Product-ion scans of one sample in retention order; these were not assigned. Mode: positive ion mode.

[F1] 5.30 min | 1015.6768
353.305 = 999;
104.107 = 327;
508.382 = 160;
156.042 = 56;
184.073 = 45;
95.085 = 35;
83.086 = 32;
97.101 = 31;
81.070 = 30;
86.096 = 26;
109.101 = 24;
135.117 = 18;
121.101 = 16;
125.000 = 14;
149.132 = 12;
111.117 = 10

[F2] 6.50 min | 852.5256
184.073 = 999;
86.096 = 192;
793.461 = 102;
669.467 = 80;
173.081 = 77;
129.055 = 70;
623.428 = 70;
125.000 = 65;
852.532 = 61;
266.285 = 55;
185.077 = 46;
81.070 = 38;
146.981 = 37;
104.107 = 36;
79.054 = 33;
95.049 = 32;
364.260 = 30;
137.059 = 29;
91.054 = 29;
107.049 = 28;
85.101 = 28;
99.044 = 27;
93.070 = 26;
121.065 = 26;
81.034 = 24;
343.189 = 24;
747.414 = 23;
313.275 = 23;
83.049 = 22;
95.085 = 22;
98.984 = 22;
211.096 = 20;
117.070 = 19;
105.070 = 19;
163.075 = 16;
362.243 = 16

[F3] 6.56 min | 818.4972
184.073 = 999;
313.273 = 116;
86.096 = 102;
129.055 = 53;
125.000 = 50;
81.070 = 47;
95.085 = 40;
91.054 = 37;
105.070 = 35;
93.070 = 35;
266.284 = 34;
79.054 = 33;
185.076 = 29;
95.049 = 28;
107.049 = 27;
81.034 = 26;
364.260 = 24;
107.085 = 24;
121.065 = 23;
423.237 = 23;
109.065 = 23;
83.086 = 22;
85.101 = 21;
135.080 = 20;
117.069 = 20;
119.085 = 20;
131.085 = 19;
147.080 = 18;
389.232 = 18;
137.059 = 17;
83.049 = 17;
104.107 = 16;
109.101 = 16;
196.073 = 15;
97.065 = 15;
163.075 = 15

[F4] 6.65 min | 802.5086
184.073 = 999;
313.274 = 101;
86.096 = 100;
125.000 = 53;
95.086 = 35;
81.070 = 29;
196.074 = 28;
85.101 = 25;
407.238 = 24;
104.107 = 24;
389.233 = 23;
79.054 = 23;
121.065 = 23;
185.077 = 22;
93.070 = 21;
91.054 = 20;
109.065 = 19;
81.033 = 18;
105.070 = 18;
129.055 = 17;
97.065 = 17;
168.078 = 17;
95.049 = 17;
83.086 = 17;
107.049 = 16;
83.049 = 16;
364.263 = 16;
117.070 = 15;
159.080 = 15;
129.069 = 15;
97.101 = 15;
109.101 = 14;
107.086 = 13;
371.220 = 13;
137.060 = 13;
147.080 = 12

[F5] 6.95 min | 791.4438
184.073 = 999;
86.096 = 106;
791.446 = 102;
185.077 = 59;
745.409 = 54;
437.286 = 48;
561.337 = 47;
153.052 = 42;
125.000 = 41;
389.161 = 34;
673.392 = 31;
313.273 = 31;
463.303 = 28;
549.340 = 24;
493.313 = 20;
575.355 = 20;
503.334 = 18;
343.115 = 17;
186.078 = 16;
687.411 = 16;
505.313 = 16;
489.317 = 16;
81.070 = 15;
615.384 = 14;
643.380 = 14;
477.316 = 13;
211.058 = 13;
773.447 = 12;
287.089 = 12;
757.453 = 12;
195.062 = 12;
225.074 = 12;
267.119 = 11;
139.036 = 11;
249.072 = 10;
91.054 = 10

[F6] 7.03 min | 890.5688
184.073 = 999;
283.263 = 108;
86.096 = 107;
125.000 = 45;
104.107 = 30;
238.083 = 20;
185.077 = 19;
89.060 = 16;
224.104 = 14;
133.086 = 11;
186.077 = 10

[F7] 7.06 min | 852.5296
184.073 = 999;
86.096 = 254;
793.461 = 165;
173.081 = 118;
146.981 = 94;
669.467 = 70;
129.054 = 59;
623.421 = 59;
125.000 = 55;
99.044 = 51;
364.260 = 50;
85.101 = 47;
266.283 = 42;
747.417 = 42;
185.076 = 41;
343.186 = 31;
93.070 = 29;
79.054 = 29;
81.034 = 25;
651.460 = 24;
117.070 = 24;
105.070 = 24;
81.070 = 24;
95.049 = 23;
499.281 = 21;
91.054 = 20;
187.013 = 20;
98.984 = 20;
104.107 = 20;
121.065 = 20;
219.087 = 19;
525.389 = 18;
806.491 = 18;
555.398 = 18;
95.085 = 18;
313.271 = 18

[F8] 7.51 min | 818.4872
184.073 = 999;
313.273 = 155;
86.096 = 105;
185.077 = 79;
125.000 = 55;
81.070 = 41;
95.085 = 36;
79.054 = 32;
85.101 = 31;
95.049 = 29;
81.034 = 28;
107.049 = 28;
91.054 = 27;
105.070 = 22;
85.029 = 21;
93.070 = 21;
83.049 = 20;
83.086 = 20;
109.101 = 19;
133.065 = 18;
129.054 = 17;
173.081 = 17;
135.044 = 16;
104.107 = 15;
97.101 = 13;
131.085 = 12;
117.069 = 12;
121.064 = 12;
145.064 = 12;
97.065 = 12;
109.065 = 11;
119.085 = 11;
111.044 = 10;
266.285 = 10

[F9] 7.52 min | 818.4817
184.073 = 999;
313.274 = 157;
86.096 = 109;
185.077 = 74;
125.000 = 52;
95.086 = 43;
79.054 = 38;
81.034 = 36;
81.070 = 36;
85.101 = 36;
91.054 = 31;
95.049 = 30;
107.049 = 29;
105.070 = 25;
93.070 = 23;
85.028 = 22;
83.049 = 21;
104.107 = 20;
109.065 = 19;
129.055 = 18;
135.044 = 17;
109.101 = 17;
97.065 = 17;
83.086 = 15;
173.081 = 15;
119.086 = 15;
117.070 = 14;
163.076 = 14;
111.044 = 14;
147.080 = 13;
266.284 = 13;
97.101 = 13;
107.085 = 13;
121.065 = 12;
133.064 = 12;
137.060 = 12

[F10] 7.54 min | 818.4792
184.073 = 999;
313.273 = 189;
86.097 = 105;
185.077 = 73;
125.000 = 51;
95.086 = 49;
81.070 = 43;
85.101 = 42;
79.054 = 40;
95.049 = 35;
91.054 = 34;
107.049 = 34;
85.028 = 29;
83.049 = 28;
81.034 = 24;
93.070 = 22;
129.055 = 21;
109.101 = 21;
105.070 = 20;
83.086 = 20;
131.085 = 19;
173.081 = 19;
104.107 = 18;
97.065 = 17;
109.065 = 16;
135.080 = 16;
147.080 = 16;
117.070 = 16;
135.044 = 15;
107.085 = 15;
121.065 = 15;
266.284 = 14;
97.101 = 13;
133.065 = 13;
123.080 = 12;
137.059 = 12

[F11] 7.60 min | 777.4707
184.073 = 999;
777.469 = 205;
185.077 = 124;
547.363 = 99;
659.411 = 83;
423.306 = 77;
86.097 = 77;
125.000 = 54;
629.406 = 54;
743.470 = 53;
535.363 = 47;
731.431 = 46;
449.326 = 45;
561.374 = 42;
339.290 = 42;
491.334 = 38;
389.155 = 38;
463.338 = 38;
153.053 = 36;
479.336 = 32;
638.811 = 31;
759.469 = 29;
85.028 = 29;
79.054 = 28;
287.089 = 28;
85.101 = 28;
673.431 = 26;
91.054 = 26;
205.084 = 25;
109.101 = 25;
81.070 = 24;
708.134 = 24;
97.065 = 23;
93.070 = 22;
95.049 = 22;
277.107 = 22

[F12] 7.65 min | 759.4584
184.073 = 999;
759.467 = 509;
713.423 = 245;
357.167 = 180;
489.318 = 145;
86.096 = 120;
741.456 = 76;
317.135 = 73;
138.028 = 61;
185.077 = 59;
601.371 = 58;
627.386 = 53;
313.273 = 52;
211.058 = 50;
477.321 = 46;
91.054 = 46;
563.354 = 41;
657.400 = 41;
124.999 = 40;
95.085 = 39;
271.095 = 38;
81.070 = 36;
573.379 = 36;
79.055 = 35;
85.101 = 31;
153.051 = 31;
683.411 = 31;
533.346 = 30;
109.101 = 30;
139.037 = 30;
725.455 = 28;
641.404 = 27;
371.144 = 27;
577.367 = 26;
85.028 = 24;
447.197 = 23

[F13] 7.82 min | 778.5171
277.180 = 999;
383.242 = 654;
351.216 = 541;
137.060 = 470;
184.073 = 329;
295.190 = 239;
231.174 = 169;
249.185 = 146;
203.179 = 107;
111.044 = 100;
524.261 = 79;
81.070 = 73;
492.233 = 50;
121.101 = 50;
161.096 = 49;
135.117 = 47;
213.163 = 46;
95.085 = 46;
266.284 = 45;
86.097 = 43;
175.111 = 42;
147.117 = 39;
93.070 = 38;
79.054 = 36;
364.262 = 36;
109.101 = 36;
83.086 = 35;
279.268 = 35;
109.065 = 33;
339.289 = 33;
221.190 = 32;
91.054 = 32;
179.107 = 31;
163.112 = 31;
107.085 = 30;
165.091 = 30

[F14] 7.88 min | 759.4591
184.073 = 999;
759.465 = 390;
713.422 = 243;
357.168 = 128;
86.096 = 92;
529.350 = 86;
311.125 = 78;
741.458 = 76;
641.401 = 74;
489.316 = 67;
725.458 = 66;
313.273 = 61;
185.076 = 54;
125.000 = 53;
477.318 = 52;
317.136 = 51;
138.029 = 48;
211.057 = 46;
615.385 = 43;
587.354 = 42;
576.495 = 42;
95.085 = 41;
503.335 = 40;
683.414 = 40;
139.036 = 39;
695.407 = 39;
81.070 = 38;
371.146 = 36;
657.395 = 35;
697.460 = 31;
601.370 = 31;
575.352 = 30;
407.276 = 30;
339.288 = 30;
627.385 = 27;
153.052 = 26

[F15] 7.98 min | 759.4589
184.073 = 999;
713.424 = 171;
641.402 = 130;
357.166 = 113;
86.097 = 103;
489.315 = 77;
529.350 = 63;
313.275 = 62;
125.000 = 57;
317.136 = 54;
185.077 = 53;
741.457 = 53;
615.384 = 52;
211.058 = 51;
657.400 = 46;
725.456 = 44;
138.029 = 42;
503.333 = 41;
477.320 = 40;
81.070 = 38;
655.413 = 37;
95.086 = 37;
437.286 = 36;
153.052 = 33;
683.408 = 32;
311.126 = 31;
576.496 = 31;
695.417 = 31;
91.054 = 30;
697.465 = 28;
673.400 = 27;
109.101 = 27;
517.350 = 27;
93.070 = 26;
613.413 = 24;
601.374 = 24

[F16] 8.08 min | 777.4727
184.073 = 999;
777.471 = 195;
185.077 = 106;
587.392 = 101;
423.309 = 100;
547.359 = 97;
86.097 = 89;
489.354 = 85;
475.342 = 84;
535.358 = 71;
561.371 = 64;
743.469 = 62;
491.334 = 59;
153.053 = 54;
81.070 = 49;
659.413 = 46;
449.324 = 43;
463.339 = 42;
517.351 = 39;
479.336 = 35;
603.389 = 33;
186.078 = 32;
125.000 = 32;
731.444 = 30;
313.273 = 30;
685.429 = 29;
435.313 = 29;
389.157 = 28;
601.410 = 26;
613.408 = 26;
333.131 = 25;
91.054 = 25;
121.064 = 25;
575.389 = 25;
573.371 = 24;
95.086 = 24

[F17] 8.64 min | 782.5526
184.073 = 999;
341.304 = 118;
86.096 = 108;
125.000 = 53;
81.070 = 47;
95.085 = 44;
93.070 = 37;
764.556 = 35;
79.054 = 34;
91.054 = 30;
339.291 = 30;
109.101 = 26;
97.101 = 25;
109.065 = 25;
83.086 = 25;
119.085 = 24;
105.070 = 24;
85.101 = 22;
367.320 = 20;
95.049 = 20;
107.049 = 19;
313.274 = 19;
107.085 = 19;
97.065 = 18;
117.070 = 18;
161.096 = 17;
81.034 = 16;
83.049 = 16;
129.070 = 16;
104.107 = 16;
135.080 = 15;
131.085 = 15;
121.101 = 15;
149.096 = 14;
111.117 = 13;
85.028 = 13

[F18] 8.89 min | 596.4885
350.232 = 999;
546.451 = 356;
276.196 = 167;
564.461 = 150;
137.060 = 68;
288.289 = 65;
248.201 = 31;
382.259 = 28;
277.179 = 26;
85.101 = 20;
111.044 = 20;
332.222 = 15;
135.080 = 15;
578.477 = 15;
258.185 = 13;
230.191 = 12;
83.049 = 11;
231.174 = 10

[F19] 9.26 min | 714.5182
184.073 = 999;
86.096 = 126;
185.077 = 120;
125.000 = 61;
85.101 = 49;
79.054 = 45;
81.070 = 43;
91.054 = 37;
93.070 = 34;
105.070 = 30;
95.085 = 29;
81.034 = 27;
119.085 = 24;
117.070 = 23;
95.049 = 22;
107.049 = 20;
131.086 = 20;
109.065 = 19;
83.086 = 18;
121.065 = 18;
107.086 = 18;
83.049 = 18;
137.060 = 18;
109.101 = 18;
111.044 = 17;
87.100 = 16;
147.080 = 15;
133.101 = 14;
85.028 = 14;
339.289 = 14;
121.101 = 13;
159.080 = 13;
129.055 = 13;
75.044 = 13;
668.454 = 13;
129.070 = 12

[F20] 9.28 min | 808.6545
182.154 = 999;
184.073 = 415;
808.644 = 145;
86.096 = 40;
496.342 = 39;
125.000 = 22;
104.107 = 13;
81.070 = 13;
370.309 = 11

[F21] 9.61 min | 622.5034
348.217 = 999;
572.467 = 393;
137.060 = 164;
590.476 = 67;
274.180 = 62;
316.321 = 37;
125.060 = 24;
133.101 = 22;
275.164 = 21;
366.227 = 19;
256.170 = 19;
81.070 = 18;
184.073 = 17;
350.232 = 15;
163.075 = 14;
95.085 = 14;
228.175 = 14;
330.206 = 13;
111.044 = 13;
85.101 = 13;
246.185 = 13;
239.143 = 12;
135.080 = 12;
105.070 = 11;
151.075 = 11;
79.054 = 11;
208.170 = 11

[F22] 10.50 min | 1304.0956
350.232 = 999;
602.515 = 306;
620.524 = 292;
276.196 = 136;
344.352 = 50;
137.060 = 44;
652.550 = 33;
382.261 = 31;
277.179 = 20;
634.537 = 20;
248.201 = 19;
85.101 = 17;
675.530 = 14;
250.963 = 13;
446.134 = 13;
208.907 = 11;
105.922 = 11;
135.080 = 11;
85.028 = 11

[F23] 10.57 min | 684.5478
684.552 = 999;
617.475 = 192;
137.059 = 139;
305.211 = 131;
313.275 = 118;
81.070 = 107;
95.085 = 98;
143.107 = 83;
109.101 = 77;
605.627 = 55;
79.054 = 55;
149.133 = 53;
107.086 = 52;
180.842 = 49

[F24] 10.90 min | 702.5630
702.561 = 999;
550.443 = 417;
604.487 = 112;
586.481 = 60;
532.438 = 27;
343.002 = 26;
406.707 = 25;
490.919 = 24;
503.576 = 22;
119.086 = 22;
79.062 = 19

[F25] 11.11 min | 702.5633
702.562 = 999;
578.474 = 307;
614.510 = 102;
560.463 = 52;
670.538 = 34;
561.146 = 21;
383.005 = 20;
368.009 = 20;
339.305 = 18

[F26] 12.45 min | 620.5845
89.060 = 999;
239.149 = 919;
133.086 = 757;
177.112 = 129;
195.122 = 85;
151.096 = 44;
584.981 = 43;
479.872 = 42;
186.887 = 32

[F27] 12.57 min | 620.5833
239.149 = 999;
89.060 = 984;
133.086 = 765;
177.112 = 142;
195.122 = 66;
151.096 = 60;
107.070 = 44;
241.234 = 19;
470.230 = 19;
168.063 = 18;
101.971 = 17;
359.412 = 16;
195.099 = 15

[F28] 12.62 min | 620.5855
89.060 = 999;
239.149 = 952;
133.086 = 699;
177.112 = 108;
151.096 = 104;
195.122 = 37;
486.899 = 35;
483.502 = 33;
253.200 = 33;
107.070 = 32;
162.104 = 32;
215.923 = 31;
442.196 = 31;
454.510 = 29

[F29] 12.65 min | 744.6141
744.611 = 999;
680.558 = 152;
712.584 = 102;
682.574 = 98;
537.490 = 47;
666.541 = 43;
281.002 = 30;
698.562 = 30;
694.571 = 29;
117.083 = 25;
75.108 = 24

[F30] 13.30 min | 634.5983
89.060 = 999;
239.149 = 841;
133.086 = 733;
177.112 = 176;
151.096 = 75;
111.044 = 73;
195.122 = 36;
350.305 = 36;
167.107 = 32;
87.044 = 31;
234.848 = 26

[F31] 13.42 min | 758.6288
758.629 = 999;
694.575 = 235;
696.587 = 120;
726.603 = 106;
712.566 = 59;
551.503 = 56;
273.739 = 45;
271.288 = 42;
184.075 = 39

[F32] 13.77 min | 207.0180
115.964 = 999;
133.975 = 314;
165.113 = 198;
148.087 = 145;
184.001 = 145;
190.097 = 137;
165.991 = 90;
156.991 = 87;
149.071 = 83;
189.113 = 78;
166.097 = 70;
124.087 = 53;
116.972 = 46;
83.060 = 28;
138.980 = 20;
162.103 = 18;
207.017 = 15;
136.087 = 15;
125.071 = 15;
108.045 = 14

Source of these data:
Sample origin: Tunicata
MS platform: 6545 Q-TOF LC/MS
Preparation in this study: Tunicate extracts, some SPE fractions, analysed on an Agilent 6545 Q-TOF LC/MS.
Method: Agilent 6545 Q-TOF LC/MS
Material: tunicate
Dataset: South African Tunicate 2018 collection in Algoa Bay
